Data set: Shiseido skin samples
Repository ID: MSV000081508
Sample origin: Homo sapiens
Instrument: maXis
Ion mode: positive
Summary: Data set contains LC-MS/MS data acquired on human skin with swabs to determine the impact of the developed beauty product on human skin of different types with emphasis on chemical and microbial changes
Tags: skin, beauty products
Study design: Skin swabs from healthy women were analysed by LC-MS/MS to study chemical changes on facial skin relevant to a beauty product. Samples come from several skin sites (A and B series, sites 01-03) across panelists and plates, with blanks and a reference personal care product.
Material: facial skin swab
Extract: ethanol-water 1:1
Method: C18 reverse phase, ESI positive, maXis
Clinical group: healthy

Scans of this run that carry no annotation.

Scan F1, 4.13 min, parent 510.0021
507.503:100 498.502:64 507.998:43 233.066:24 451.494:23 251.078:22 507.803:19 319.939:17 489.742:17 499.010:17 493.469:17 442.500:16 133.088:16 491.565:16 360.392:15 207.055:15 506.240:15 268.156:14 127.078:13 451.994:13 215.985:12 435.036:12 433.959:12 504.710:12 445.007:12 474.808:12 228.914:12 383.213:11

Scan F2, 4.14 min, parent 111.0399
88.024:100 97.031:46 100.035:40 87.007:28 87.071:23

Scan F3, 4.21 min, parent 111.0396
88.022:100 97.027:90 79.017:37 100.032:37 91.027:29 96.006:25 87.007:24 92.944:21 99.014:21 98.960:18 97.992:17 79.042:14 109.034:7 91.102:4

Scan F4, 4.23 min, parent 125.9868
84.959:100 108.071:32 107.013:23 89.964:22 88.994:21

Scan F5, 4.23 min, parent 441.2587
441.255:100 133.084:24 213.140:21 423.251:20 419.226:20 195.110:16 260.162:16 438.774:15 103.079:14 412.839:13 346.832:13 358.795:13 393.052:12 204.068:11 314.843:11 414.838:11 163.026:11 268.151:11 433.836:11 383.035:10 167.933:10 439.259:10 191.129:9 123.058:9 192.127:9 279.228:9 439.112:9 295.178:8

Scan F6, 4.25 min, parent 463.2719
463.267:100 460.770:20 428.854:16 356.813:11 446.857:10 441.247:9 103.076:9 367.852:9 350.876:9 423.919:8 449.512:8 442.850:8 193.089:7 423.850:7 441.283:7 143.072:7 414.496:7 310.826:7 403.961:7 429.859:7 368.888:7 461.258:7 460.267:7 441.166:7 127.007:7 357.815:7 408.967:7 447.856:6

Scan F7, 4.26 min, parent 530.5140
161.062:100 498.492:81 507.506:76 133.091:66 420.811:63 177.111:56 507.272:55 518.995:50 117.091:49 511.532:47 428.825:47 496.805:47 448.830:46 389.859:45 411.974:44 369.869:42 406.341:41 451.960:41 517.023:40 519.505:39 526.279:37 233.069:37 493.834:36 328.881:35 504.785:35 526.938:34 363.213:34 413.260:33

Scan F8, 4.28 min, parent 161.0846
143.996:100 84.960:77 125.986:38 149.049:26 142.077:23 125.999:22 102.967:17 152.986:16 138.989:15 120.978:12 126.922:7 126.833:5 151.063:5

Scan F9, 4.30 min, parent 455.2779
455.275:100 103.076:27 453.180:21 350.946:19 193.943:17 282.933:17 434.872:17 211.955:17 428.852:17 321.837:15 331.801:15 290.906:15 387.858:14 290.936:14 408.703:14 421.823:12 411.161:12 377.798:11 390.853:11 235.086:11 333.329:11 384.801:11 189.052:11 233.075:11 402.182:11 452.757:10 133.084:10 203.951:10

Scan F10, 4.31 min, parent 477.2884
477.286:100 368.812:17 474.277:15 90.977:13 279.693:13 273.854:12 295.315:12 272.921:11 118.088:11 433.840:11 85.061:10 133.078:10 196.913:10 410.847:10 456.847:10 293.093:10 348.705:10 275.174:9 349.899:9 412.157:9 218.102:9 195.122:9 289.187:9 175.008:9 375.201:9 209.062:9 248.942:9 389.389:9

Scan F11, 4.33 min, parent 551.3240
551.323:100 103.076:10 548.315:8 529.298:6 548.848:5 548.825:4 549.325:4 133.085:4 147.099:4 177.118:3 403.222:3 118.094:3 277.096:3 168.072:3 360.859:3 404.830:3 433.252:3 508.831:3 526.989:3 295.860:3 345.173:3 132.074:3 428.841:3 321.903:3 256.878:3 398.835:3 539.188:2 409.498:2

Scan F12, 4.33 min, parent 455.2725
452.762:100 455.276:87 359.886:32 375.872:29 198.046:29 416.321:29 271.927:26 446.295:26 399.853:25 233.897:24 261.101:24 309.208:24 453.202:24 101.059:22 327.883:22 329.882:21 321.856:21 267.157:20 382.282:20 453.280:17 267.197:17 311.662:17 427.165:17 202.953:17 435.225:16 409.715:16 435.878:16 293.159:16
